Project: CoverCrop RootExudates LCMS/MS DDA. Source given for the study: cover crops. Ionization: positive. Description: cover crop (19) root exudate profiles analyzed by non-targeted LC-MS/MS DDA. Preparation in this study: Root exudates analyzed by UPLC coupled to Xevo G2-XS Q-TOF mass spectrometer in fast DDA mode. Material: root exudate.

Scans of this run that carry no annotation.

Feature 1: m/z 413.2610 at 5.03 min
100.1113 48
114.0902 100
114.0997 85
125.0661 96
146.0305 49
173.0776 38
186.9712 38
210.1423 31
210.1512 42
221.1974 30
227.1780 57
229.1732 33
249.1622 33
264.0759 45
268.2042 47
268.2194 36
268.7144 49
323.2589 35
341.2408 53
369.2236 41
373.1931 57
413.2636 43

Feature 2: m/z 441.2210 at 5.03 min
100.1105 42
100.1189 57
145.1008 42
190.1163 35
191.0362 44
201.0216 33
201.0976 51
207.1733 52
227.1779 51
231.1345 37
249.1482 100
257.0826 53
272.1712 43
307.1904 45
311.0699 37
367.1217 36
367.1992 70
395.0497 60
423.2879 37
424.1689 40
424.2894 74
432.7266 36

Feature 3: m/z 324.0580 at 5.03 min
121.1055 11
123.0464 10
147.0778 10
163.1130 15
184.0414 47
191.1083 11
203.1416 11
205.0722 20
222.0860 10
222.0975 19
223.0848 12
232.0710 13
232.0825 13
243.1771 17
250.0859 32
278.0633 11
278.0860 53
278.1237 11
292.0742 11
292.0868 12
306.0776 100
307.0822 22

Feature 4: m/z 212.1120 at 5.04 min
67.0559 5
70.0707 10
71.0518 5
95.0355 4
103.0508 4
108.0490 16
129.0658 6
129.0746 4
156.0857 8
157.0669 4
168.0812 5
169.0956 6
170.0996 7
170.1140 7
182.0960 35
184.1121 10
195.0912 4
196.1135 100
197.1225 42
198.1247 4

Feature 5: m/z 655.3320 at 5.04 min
180.0328 30
207.0291 24
269.0887 23
293.1210 29
376.1024 36
411.2299 28
452.1004 42
456.1506 23
459.7495 28
469.1269 65
482.1276 100
500.1248 31
500.1444 35
501.1323 90
555.0142 23
569.1237 29
602.3033 24
611.1539 28
633.9120 32
638.1077 33
639.2110 33
646.8188 30

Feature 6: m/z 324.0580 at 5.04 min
119.0847 12
135.0821 19
144.0609 16
147.0474 13
147.0951 14
161.0987 12
165.0925 11
184.0387 36
198.1178 11
205.1205 26
205.1356 14
207.0689 15
222.0938 32
233.1210 10
253.1181 14
260.0685 10
276.1515 11
278.0818 41
292.0665 11
297.1159 11
306.0756 100
307.0742 21

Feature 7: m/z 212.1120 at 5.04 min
84.9690 11
88.9584 8
90.0212 14
97.0675 12
116.0743 15
128.0631 15
129.0722 15
130.0724 10
142.0772 13
143.0864 12
157.0714 12
170.1005 12
179.0871 10
182.0986 91
184.1166 16
184.1288 24
196.1068 40
196.1141 100
197.1166 13
199.1447 28
210.1188 17
210.1287 9

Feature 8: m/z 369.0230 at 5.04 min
83.0932 23
91.0558 20
112.1066 28
165.0574 21
192.0686 16
194.1575 15
196.0737 16
208.1406 15
221.0517 25
259.9140 38
266.0975 15
280.0558 14
308.0733 100
309.0711 19
309.0883 22
310.0826 20
311.1835 77
325.1136 20
336.0676 20
351.1009 18
354.0637 17
354.0798 24

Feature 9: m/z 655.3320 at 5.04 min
120.0783 36
128.0773 33
163.0954 33
176.0836 45
298.1082 29
321.1115 38
336.1667 44
352.0977 25
390.1661 25
396.0880 25
405.2036 30
420.4599 57
472.3558 28
482.1272 100
483.1331 27
500.1344 60
500.1573 68
501.1290 39
515.1163 33
543.2311 49
585.2113 28
637.1565 57

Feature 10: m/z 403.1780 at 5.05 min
89.0599 30
114.0909 14
123.9628 15
133.0846 23
143.0844 17
144.0750 26
166.0863 15
177.0736 15
178.0827 22
189.0527 29
199.0748 17
204.0737 43
207.0640 17
243.1197 16
263.1655 14
277.1173 25
306.1579 23
321.1011 100
358.2052 20
376.2034 17
376.2125 46
386.1973 74

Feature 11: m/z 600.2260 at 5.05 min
132.0712 11
178.1231 13
196.1366 16
214.1432 13
214.1531 9
230.1409 10
232.1556 29
297.1124 11
323.0959 9
325.1052 30
341.0975 14
341.1114 7
351.0820 52
351.0963 23
352.0943 7
369.0977 100
370.1018 24
524.1568 8
556.2553 27
557.2489 11
582.2351 39
583.2422 19

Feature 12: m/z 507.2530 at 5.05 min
119.0889 59
121.0343 61
162.0280 61
184.1458 59
246.0914 40
268.2171 85
287.2101 40
308.0763 39
308.2103 49
314.2155 47
329.1291 64
352.2272 40
365.0938 38
388.0285 39
415.0851 48
416.9345 39
433.1655 62
442.3140 54
449.2334 100
450.2374 45
456.7001 38
472.3586 46
